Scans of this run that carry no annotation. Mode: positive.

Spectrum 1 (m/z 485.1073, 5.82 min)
data <- data.frame(mz = c(485.1072, 104.9449, 483.2568, 226.8523),
  intensity = c(100, 9, 7, 5))

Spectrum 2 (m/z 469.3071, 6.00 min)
data <- data.frame(mz = c(469.3080, 184.8567, 222.9366, 304.9599, 269.8445, 128.9096, 186.9620, 353.2445),
  intensity = c(100, 24, 12, 11, 7, 5, 5, 5))

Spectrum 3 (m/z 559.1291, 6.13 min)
data <- data.frame(mz = c(559.1307, 228.9595, 184.8588, 301.0426, 357.0497, 224.0349, 519.2608, 520.2661, 64.9181, 223.0371),
  intensity = c(100, 18, 10, 3, 2, 2, 2, 2, 2, 2))

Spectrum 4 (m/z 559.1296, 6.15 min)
data <- data.frame(mz = c(559.1291, 228.9602, 184.8575, 225.0290, 357.0579, 299.0430, 223.0402, 301.0427, 266.8698, 300.0519),
  intensity = c(100, 6, 6, 3, 3, 2, 2, 1, 1, 1))

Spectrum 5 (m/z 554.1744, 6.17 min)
data <- data.frame(mz = c(355.0580, 223.0376, 299.0435, 225.0177, 284.9912, 356.0576, 357.0548, 300.0444, 281.0325, 224.0383),
  intensity = c(100, 83, 66, 49, 42, 30, 23, 20, 16, 15))

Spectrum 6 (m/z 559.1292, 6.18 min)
data <- data.frame(mz = c(559.1292, 223.0375, 357.0566, 224.0398, 228.9584, 225.0230, 286.9901, 301.0425, 184.8574, 226.0198),
  intensity = c(100, 4, 3, 3, 3, 3, 2, 2, 2, 2))

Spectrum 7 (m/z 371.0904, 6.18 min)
data <- data.frame(mz = c(284.9907, 299.0446, 266.9783, 268.9610, 72.9894, 285.9915, 300.0436, 167.0219, 286.9901, 303.0033),
  intensity = c(100, 41, 35, 33, 28, 27, 20, 19, 17, 16))

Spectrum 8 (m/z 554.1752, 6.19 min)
data <- data.frame(mz = c(355.0581, 223.0379, 299.0447, 225.0191, 284.9904, 356.0588, 224.0396, 300.0457, 357.0544, 371.0907),
  intensity = c(100, 89, 89, 55, 48, 33, 23, 22, 19, 16))

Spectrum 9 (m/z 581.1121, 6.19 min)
data <- data.frame(mz = c(301.1939, 541.1169, 542.1214, 299.0444, 184.8579, 302.1998, 136.9615, 543.1143, 149.0044, 186.9640),
  intensity = c(100, 34, 20, 20, 19, 16, 14, 14, 10, 10))

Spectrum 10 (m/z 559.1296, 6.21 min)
data <- data.frame(mz = c(559.1298, 184.8571, 357.0563, 228.9580, 300.0450, 225.0330, 301.0452, 358.0565, 299.0435, 224.0387),
  intensity = c(100, 8, 6, 6, 4, 3, 3, 2, 2, 2))

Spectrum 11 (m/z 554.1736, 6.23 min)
data <- data.frame(mz = c(355.0573, 223.0375, 299.0429, 225.0172, 284.9902, 356.0578, 228.9576, 184.8579, 357.0555, 281.0339),
  intensity = c(100, 90, 80, 77, 62, 45, 34, 31, 25, 24))

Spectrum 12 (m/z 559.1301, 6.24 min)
data <- data.frame(mz = c(559.1306, 228.9583, 184.8586, 301.0410, 519.2556, 357.0555, 223.0402, 356.0535, 284.9899, 300.0426),
  intensity = c(100, 6, 5, 3, 2, 2, 2, 2, 2, 2))

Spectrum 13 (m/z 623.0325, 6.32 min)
data <- data.frame(mz = c(623.0314, 540.0028, 558.0142, 477.9829, 475.9882, 393.9621, 455.9798, 413.9652, 415.9622, 541.0057),
  intensity = c(100, 81, 29, 29, 19, 14, 12, 9, 9, 8))

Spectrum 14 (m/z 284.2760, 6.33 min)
data <- data.frame(mz = c(284.2775, 88.0244, 74.0057, 184.8581, 116.0632, 109.0528, 95.0363),
  intensity = c(100, 11, 10, 6, 5, 5, 5))

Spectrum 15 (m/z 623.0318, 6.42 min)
data <- data.frame(mz = c(623.0314, 540.0022, 477.9835, 558.0136, 475.9900, 393.9625, 455.9818, 541.0096, 331.9377, 184.8574),
  intensity = c(100, 70, 28, 24, 17, 13, 11, 10, 9, 7))

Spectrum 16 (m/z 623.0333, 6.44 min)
data <- data.frame(mz = c(623.0328, 540.0026, 477.9841, 558.0135, 475.9895, 393.9606, 455.9798, 413.9646, 541.0056, 184.8555),
  intensity = c(100, 70, 31, 24, 17, 13, 12, 10, 9, 8))

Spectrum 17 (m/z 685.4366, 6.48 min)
data <- data.frame(mz = c(685.4388, 519.2577, 346.7791, 184.8577, 284.7933, 266.8721, 186.9639, 520.2646, 508.6866, 683.4240),
  intensity = c(100, 14, 7, 5, 5, 3, 3, 3, 3, 3))

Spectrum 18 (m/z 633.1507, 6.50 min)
data <- data.frame(mz = c(633.1496, 357.0569, 346.7751, 184.8586, 223.0377, 355.0600, 301.0411, 299.0439, 225.0346, 300.0489),
  intensity = c(100, 5, 4, 3, 2, 2, 2, 2, 2, 2))

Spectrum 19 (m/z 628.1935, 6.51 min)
data <- data.frame(mz = c(355.0576, 223.0391, 299.0431, 356.0585, 284.9913, 359.0149, 371.0898, 357.0552, 225.0185, 300.0444),
  intensity = c(100, 53, 43, 36, 35, 29, 28, 24, 16, 14))

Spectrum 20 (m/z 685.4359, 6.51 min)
data <- data.frame(mz = c(685.4361, 519.2578, 346.7801, 184.8584, 520.2679, 508.6765, 186.9617, 633.1692, 233.0869, 404.7372),
  intensity = c(100, 13, 6, 6, 3, 3, 2, 2, 2, 2))

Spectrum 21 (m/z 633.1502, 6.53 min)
data <- data.frame(mz = c(633.1502, 357.0541, 223.0378, 355.0597, 299.0448, 356.0557, 224.0391, 358.0548, 286.9901, 300.0448),
  intensity = c(100, 4, 2, 2, 2, 1, 1, 1, 1, 1))

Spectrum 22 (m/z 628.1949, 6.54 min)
data <- data.frame(mz = c(355.0577, 223.0378, 299.0445, 356.0576, 284.9908, 225.0191, 359.0171, 357.0549, 371.0907, 300.0454),
  intensity = c(100, 57, 57, 37, 35, 25, 24, 23, 22, 12))

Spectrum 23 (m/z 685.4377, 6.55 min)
data <- data.frame(mz = c(685.4355, 519.2585, 184.8575, 520.2572, 633.1483, 346.7727, 446.7093, 266.8665, 286.7940, 162.8712),
  intensity = c(100, 15, 8, 6, 4, 2, 2, 2, 1, 1))

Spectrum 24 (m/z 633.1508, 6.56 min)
data <- data.frame(mz = c(633.1497, 357.0558, 223.0369, 356.0565, 355.0589, 301.0424, 299.0455, 284.9914, 286.9890, 225.0318),
  intensity = c(100, 5, 4, 3, 3, 3, 2, 2, 2, 2))

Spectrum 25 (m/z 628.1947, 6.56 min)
data <- data.frame(mz = c(355.0580, 223.0378, 299.0454, 356.0579, 284.9903, 359.0163, 371.0895, 225.0173, 357.0542, 224.0377),
  intensity = c(100, 53, 50, 41, 39, 25, 21, 21, 16, 15))

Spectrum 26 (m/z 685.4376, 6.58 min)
data <- data.frame(mz = c(685.4374, 519.2574, 520.2645, 184.8585, 683.4669, 346.7752, 107.9205, 683.4131),
  intensity = c(100, 8, 4, 4, 2, 1, 1, 1))

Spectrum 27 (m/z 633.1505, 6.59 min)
data <- data.frame(mz = c(633.1501, 357.0536, 329.2270, 356.0576, 223.0366, 355.0563, 299.0433, 184.8572, 301.0430, 225.0300),
  intensity = c(100, 6, 5, 4, 3, 3, 3, 3, 3, 2))

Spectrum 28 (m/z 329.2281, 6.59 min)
data <- data.frame(mz = c(184.8581, 329.2272, 185.8563, 186.8576, 107.9206, 182.8611, 202.8744, 145.0208, 326.3556, 80.8945),
  intensity = c(100, 21, 19, 7, 7, 7, 6, 5, 5, 5))

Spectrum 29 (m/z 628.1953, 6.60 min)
data <- data.frame(mz = c(355.0574, 223.0380, 299.0450, 284.9896, 356.0571, 225.0184, 357.0543, 359.0154, 371.0894, 300.0442),
  intensity = c(100, 52, 48, 39, 37, 27, 26, 21, 21, 16))

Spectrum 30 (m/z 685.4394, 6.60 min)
data <- data.frame(mz = c(685.4364, 519.2558, 184.8596, 520.2615, 284.7945, 346.7742, 266.8702, 269.8474, 446.7060, 344.7935),
  intensity = c(100, 11, 4, 3, 2, 2, 2, 1, 1, 1))

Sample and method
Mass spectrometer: impact HD
Run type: blank
Project: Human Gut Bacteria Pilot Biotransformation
